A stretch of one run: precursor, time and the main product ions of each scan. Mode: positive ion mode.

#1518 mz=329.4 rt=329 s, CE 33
MZ,Relative intensity
244.4,32
255.3,30
282.5,54
296.5,51
311.4,1000
312.5,250
314.5,37

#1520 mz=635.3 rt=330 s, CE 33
MZ,Relative intensity
329.4,1000
617.7,32

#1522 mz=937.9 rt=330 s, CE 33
MZ,Relative intensity
497.6,40
519.5,62
659.6,469
660.6,110
681.6,1000
682.6,266
775.7,90
776.7,33

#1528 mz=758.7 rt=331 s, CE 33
MZ,Relative intensity
282.2,203
283.5,295
300.1,216
358.9,222
478.6,304
482.7,250
496.5,497
497.6,272
502.5,1000
505.6,241
519.3,216
543.2,274
722.1,282
739.7,259

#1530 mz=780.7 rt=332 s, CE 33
MZ,Relative intensity
597.6,269
598.7,105
721.6,1000
722.6,286

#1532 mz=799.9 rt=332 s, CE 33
MZ,Relative intensity
519.6,1000
520.8,304
521.6,779
522.6,191

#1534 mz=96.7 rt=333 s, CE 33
MZ,Relative intensity
95.9,1000
97.0,161

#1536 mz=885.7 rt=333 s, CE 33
MZ,Relative intensity
547.5,517
548.5,150
575.4,35
579.4,47
607.4,1000
608.4,259
857.8,144
858.8,84

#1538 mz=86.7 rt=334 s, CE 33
MZ,Relative intensity
86.2,82
86.9,1000

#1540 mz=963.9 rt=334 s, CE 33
MZ,Relative intensity
519.5,71
523.5,62
681.5,1000
682.6,276
685.6,898
686.7,231
801.8,105
802.9,53

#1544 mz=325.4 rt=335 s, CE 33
MZ,Relative intensity
99.9,198
233.2,156
243.3,204
278.3,233
279.1,331
280.3,208
288.4,172
289.5,132
292.6,205
293.3,294
305.4,286
306.4,943
307.3,1000
308.4,198

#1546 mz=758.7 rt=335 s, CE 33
MZ,Relative intensity
265.1,85
267.2,123
281.0,1000
282.1,185
298.8,308
325.1,118
341.1,291
355.2,118
358.8,132
415.2,122
429.2,314
430.2,89
503.1,394
504.0,113

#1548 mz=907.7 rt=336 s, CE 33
MZ,Relative intensity
553.4,1000
554.6,279
629.4,144
630.4,38

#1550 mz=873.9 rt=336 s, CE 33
MZ,Relative intensity
533.5,529
534.5,210
535.5,42
592.8,234
593.6,1000
594.5,380
595.5,75

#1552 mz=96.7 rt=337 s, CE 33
MZ,Relative intensity
95.8,1000
96.8,142

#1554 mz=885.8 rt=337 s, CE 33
MZ,Relative intensity
547.4,534
548.4,161
579.5,45
607.5,1000
608.5,281
857.8,161
858.8,70

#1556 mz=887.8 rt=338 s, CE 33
MZ,Relative intensity
547.5,395
548.5,148
549.5,38
591.4,77
607.4,1000
608.5,355
609.5,145
857.7,154
858.8,79

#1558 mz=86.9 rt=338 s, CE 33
MZ,Relative intensity
86.0,55
86.9,1000

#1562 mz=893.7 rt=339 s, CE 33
MZ,Relative intensity
539.4,1000
540.4,291
614.6,32
615.4,69

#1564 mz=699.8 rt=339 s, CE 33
MZ,Relative intensity
269.1,59
339.4,38
357.3,466
375.0,60
411.4,35
429.4,1000
681.4,360

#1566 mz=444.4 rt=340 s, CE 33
MZ,Relative intensity
261.2,156
317.4,98
377.1,55
400.5,60
401.5,63
415.4,374
416.4,586
417.4,433
425.3,58
427.3,122
428.4,248
429.3,352
430.3,1000
442.8,55

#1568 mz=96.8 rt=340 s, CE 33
MZ,Relative intensity
95.9,1000
96.9,190

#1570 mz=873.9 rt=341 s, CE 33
MZ,Relative intensity
533.4,482
534.5,259
535.5,55
592.7,214
593.6,1000
594.5,511
595.5,110

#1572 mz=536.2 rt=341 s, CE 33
MZ,Relative intensity
281.2,866
298.8,338
415.3,46
462.5,41
463.5,87
503.1,748
519.0,1000

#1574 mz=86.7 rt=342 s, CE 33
MZ,Relative intensity
86.0,57
86.9,1000

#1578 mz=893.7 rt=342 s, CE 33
MZ,Relative intensity
539.4,1000
540.5,278
615.4,67

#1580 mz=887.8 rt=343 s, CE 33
MZ,Relative intensity
283.0,77
531.5,80
547.4,398
548.5,162
591.4,1000
592.5,141
607.5,877
608.5,333
609.5,518
610.5,87
857.8,143
858.9,76
869.6,312
870.8,50

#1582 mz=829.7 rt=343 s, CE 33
MZ,Relative intensity
333.3,82
519.5,1000
520.5,206
551.5,740
552.5,167
691.6,32
731.6,58
771.8,45

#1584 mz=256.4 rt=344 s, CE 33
MZ,Relative intensity
87.9,934
97.0,87
100.0,74
101.9,1000
116.0,465
121.1,72
130.1,293
135.0,71
144.1,193
158.1,179
172.1,202
186.2,278
200.3,160
214.3,106

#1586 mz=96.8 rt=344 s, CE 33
MZ,Relative intensity
95.9,1000
96.9,186

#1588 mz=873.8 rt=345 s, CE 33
MZ,Relative intensity
533.5,518
534.5,208
535.6,40
592.7,170
593.6,1000
594.5,405
595.5,78

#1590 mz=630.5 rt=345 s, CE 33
MZ,Relative intensity
333.5,50
335.5,183
337.4,62
521.6,37
595.7,215
613.7,1000

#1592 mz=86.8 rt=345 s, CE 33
MZ,Relative intensity
87.0,1000

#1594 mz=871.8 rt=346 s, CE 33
MZ,Relative intensity
533.4,574
534.5,144
592.7,192
593.6,1000
594.5,319

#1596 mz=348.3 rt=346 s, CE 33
MZ,Relative intensity
331.2,1000

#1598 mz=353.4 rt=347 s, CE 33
MZ,Relative intensity
227.0,355
241.3,1000
297.2,690
336.3,380

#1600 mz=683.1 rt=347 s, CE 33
MZ,Relative intensity
333.4,53
347.3,50
369.4,57
413.2,635
426.4,89
519.7,108
646.7,94
647.7,155
650.0,88
650.8,73
651.7,130
663.5,79
664.9,1000
665.8,515

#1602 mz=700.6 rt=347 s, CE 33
MZ,Relative intensity
357.4,176
429.4,333
430.3,59
681.3,111
682.8,170
683.4,1000

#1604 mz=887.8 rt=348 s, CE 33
MZ,Relative intensity
283.2,64
531.4,69
547.5,101
548.5,45
591.5,1000
592.6,142
607.3,290
608.4,113
609.5,390
610.5,68
857.9,43
869.1,56
869.7,260
870.7,50

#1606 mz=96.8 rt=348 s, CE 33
MZ,Relative intensity
95.9,1000
97.0,163

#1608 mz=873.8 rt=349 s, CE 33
MZ,Relative intensity
533.5,491
534.5,179
535.5,34
592.6,208
593.5,1000
594.5,344
595.5,79

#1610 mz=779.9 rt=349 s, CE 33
MZ,Relative intensity
497.4,1000
498.5,211
521.6,210
522.8,125
523.6,603
524.6,140
595.6,36
719.5,166
720.6,65

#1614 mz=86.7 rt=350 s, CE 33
MZ,Relative intensity
86.2,80
86.9,1000

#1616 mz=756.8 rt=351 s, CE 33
MZ,Relative intensity
455.5,871
456.4,219
478.5,727
479.6,297
481.6,615
483.5,775
496.6,543
500.4,761
501.4,536
578.8,286
649.0,267
701.7,321
737.7,1000
738.4,405

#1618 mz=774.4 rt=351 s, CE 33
MZ,Relative intensity
493.6,32
495.5,1000
519.5,38
521.5,463
611.6,41

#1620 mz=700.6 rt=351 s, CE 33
MZ,Relative intensity
357.4,104
429.4,215
430.3,37
681.3,47
682.7,147
683.4,1000

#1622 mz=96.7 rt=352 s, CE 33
MZ,Relative intensity
95.9,1000
96.9,168

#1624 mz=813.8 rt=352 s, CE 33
MZ,Relative intensity
519.5,828
520.5,191
535.5,1000
536.5,215
743.7,30

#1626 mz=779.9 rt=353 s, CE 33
MZ,Relative intensity
497.5,1000
498.5,239
523.5,769
524.5,186
719.6,89
742.9,40

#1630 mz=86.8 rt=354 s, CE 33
MZ,Relative intensity
68.9,1
86.8,1000

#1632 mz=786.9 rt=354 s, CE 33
MZ,Relative intensity
483.5,205
491.5,1000
492.5,251
493.7,88
502.7,173
503.9,63
507.4,533
519.4,283
520.4,121
524.5,92
535.5,176
536.6,75
749.8,101
750.7,107

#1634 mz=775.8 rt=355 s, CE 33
MZ,Relative intensity
493.5,1000
494.6,269
495.5,717
496.6,164
521.5,367
522.5,82
523.5,392
524.6,92

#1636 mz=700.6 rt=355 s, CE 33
MZ,Relative intensity
357.4,81
429.5,155
681.3,49
683.5,1000

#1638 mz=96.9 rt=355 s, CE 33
MZ,Relative intensity
95.8,1000
96.9,186

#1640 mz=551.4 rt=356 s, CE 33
MZ,Relative intensity
175.1,188
209.2,166
223.2,142
283.2,172
289.3,146
345.2,212
359.6,149
397.5,170
411.4,190
429.5,428
459.4,198
477.6,158
495.4,471
533.6,1000

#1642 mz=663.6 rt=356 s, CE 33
MZ,Relative intensity
495.4,88
551.4,611
607.4,1000

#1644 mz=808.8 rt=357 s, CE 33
MZ,Relative intensity
521.7,69
522.6,100
523.6,83
525.5,32
526.5,40
624.6,48
625.7,305
626.7,115
628.2,40
747.7,85
748.7,355
749.6,1000
750.7,306

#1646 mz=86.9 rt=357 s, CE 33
MZ,Relative intensity
86.1,62
87.0,1000

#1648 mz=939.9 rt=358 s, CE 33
MZ,Relative intensity
405.3,36
497.6,67
521.5,61
659.6,1000
660.5,267
683.6,860
684.6,247
777.7,113
778.8,45

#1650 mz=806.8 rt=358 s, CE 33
MZ,Relative intensity
521.4,375
522.5,111
523.5,161
524.7,42
525.6,142
526.5,40
623.7,258
624.7,88
747.6,1000
748.7,276

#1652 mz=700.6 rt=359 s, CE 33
MZ,Relative intensity
357.3,158
429.4,320
430.6,40
681.5,100
683.4,1000

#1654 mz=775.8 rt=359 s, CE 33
MZ,Relative intensity
491.6,40
497.6,629
498.5,139
519.4,1000
520.4,216

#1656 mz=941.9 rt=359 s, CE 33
MZ,Relative intensity
497.6,52
521.6,43
659.6,889
660.6,433
661.6,105
683.7,1000
684.6,526
685.6,118
777.8,93
778.8,73

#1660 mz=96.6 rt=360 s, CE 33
MZ,Relative intensity
95.9,1000
97.0,128

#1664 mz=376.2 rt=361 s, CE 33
MZ,Relative intensity
359.2,1000

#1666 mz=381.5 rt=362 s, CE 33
MZ,Relative intensity
251.3,297
349.8,450
350.5,531
351.9,489
363.0,979
363.7,1000
364.3,407
367.5,278

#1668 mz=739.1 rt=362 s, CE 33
MZ,Relative intensity
459.6,708
460.5,342
483.6,489
497.7,389
519.5,327
535.7,420
576.5,309
627.9,371
655.0,338
703.7,414
705.8,452
707.8,708
719.6,431
721.6,1000

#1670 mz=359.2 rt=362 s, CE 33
MZ,Relative intensity
341.4,1000

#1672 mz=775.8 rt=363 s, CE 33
MZ,Relative intensity
497.5,465
498.5,95
519.6,1000
520.5,240

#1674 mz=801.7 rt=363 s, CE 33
MZ,Relative intensity
521.6,1000
522.6,211

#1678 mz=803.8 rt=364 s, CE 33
MZ,Relative intensity
519.5,37
520.5,64
521.6,634
522.5,1000
523.5,195
524.6,54

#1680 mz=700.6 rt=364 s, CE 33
MZ,Relative intensity
333.3,38
357.3,284
375.3,35
429.4,562
430.5,35
681.4,232
682.3,78
683.5,1000

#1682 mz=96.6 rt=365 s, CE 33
MZ,Relative intensity
95.9,1000
97.0,151

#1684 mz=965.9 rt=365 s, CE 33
MZ,Relative intensity
521.6,70
523.6,62
681.6,75
683.6,962
684.6,300
685.7,1000
686.6,266
803.8,133
804.9,56

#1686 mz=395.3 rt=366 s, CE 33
MZ,Relative intensity
153.0,1000
264.4,99
265.1,198

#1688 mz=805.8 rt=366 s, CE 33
MZ,Relative intensity
497.6,49
519.5,161
520.5,574
521.5,855
522.5,562
523.6,1000
524.5,630
525.5,456
526.6,271
527.6,33
549.5,92

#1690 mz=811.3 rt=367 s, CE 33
MZ,Relative intensity
416.4,30
417.5,1000

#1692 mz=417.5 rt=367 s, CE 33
MZ,Relative intensity
175.0,137
304.4,37
305.3,1000
306.4,75
353.3,34

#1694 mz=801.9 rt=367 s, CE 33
MZ,Relative intensity
519.5,1000
520.5,200
521.5,34
523.6,716
524.6,189

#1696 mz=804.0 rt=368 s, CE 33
MZ,Relative intensity
519.6,743
520.5,1000
521.5,195
522.6,55
523.6,493
524.5,841
525.6,149

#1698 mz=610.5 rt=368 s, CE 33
MZ,Relative intensity
267.1,156
285.1,90
313.4,699
314.4,85
335.4,86
336.4,99
337.5,384
355.2,1000
356.1,136
574.9,202
575.7,373
591.5,82
592.6,333
593.7,143

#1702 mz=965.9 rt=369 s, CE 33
MZ,Relative intensity
519.4,80
525.5,31
681.5,1000
682.6,292
683.6,64
685.6,55
687.6,402
688.6,125
803.8,87
804.8,40

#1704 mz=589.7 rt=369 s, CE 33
MZ,Relative intensity
289.2,35
306.3,63
365.2,40
421.5,297
422.5,71
477.4,1000
478.5,271
529.4,454
530.4,207
531.4,55
533.5,909
534.5,285

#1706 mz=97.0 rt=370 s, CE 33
MZ,Relative intensity
95.9,1000
97.0,483

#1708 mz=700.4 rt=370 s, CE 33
MZ,Relative intensity
357.3,113
429.5,296
430.4,43
680.7,62
681.5,99
682.5,97
683.5,1000

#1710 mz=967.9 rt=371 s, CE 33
MZ,Relative intensity
519.4,53
521.5,47
525.4,30
681.6,1000
682.6,371
683.6,584
684.6,155
687.5,604
688.6,204
689.6,40
803.8,79
804.9,45
805.9,66

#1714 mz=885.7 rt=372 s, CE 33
MZ,Relative intensity
547.4,605
548.5,154
575.4,35
579.4,47
606.7,152
607.4,1000
608.5,291
857.9,181
858.9,71

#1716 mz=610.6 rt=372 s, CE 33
MZ,Relative intensity
263.3,70
313.4,1000
314.5,33
331.1,40
336.4,31
337.5,616
355.2,30
574.8,114
575.7,677
592.4,111
593.6,196

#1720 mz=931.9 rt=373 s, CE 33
MZ,Relative intensity
491.3,57
653.5,1000
654.5,256
681.6,440
682.6,131
769.7,86
770.9,35

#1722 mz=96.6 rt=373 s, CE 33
MZ,Relative intensity
95.0,34
96.8,1000

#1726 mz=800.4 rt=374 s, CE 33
MZ,Relative intensity
337.4,520
341.4,1000
497.6,146
519.4,206
521.7,149
601.6,167
602.7,123
603.6,574
619.5,624
620.7,557
621.7,337
638.8,390
763.8,150
781.5,125

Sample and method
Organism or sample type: Nicotiana tabacum
This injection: material: leaf; method: LC-MS positive ion mode, Thermo LTQ; strain: White Burley
Title: M-CMV infected Nicotiana tabacum
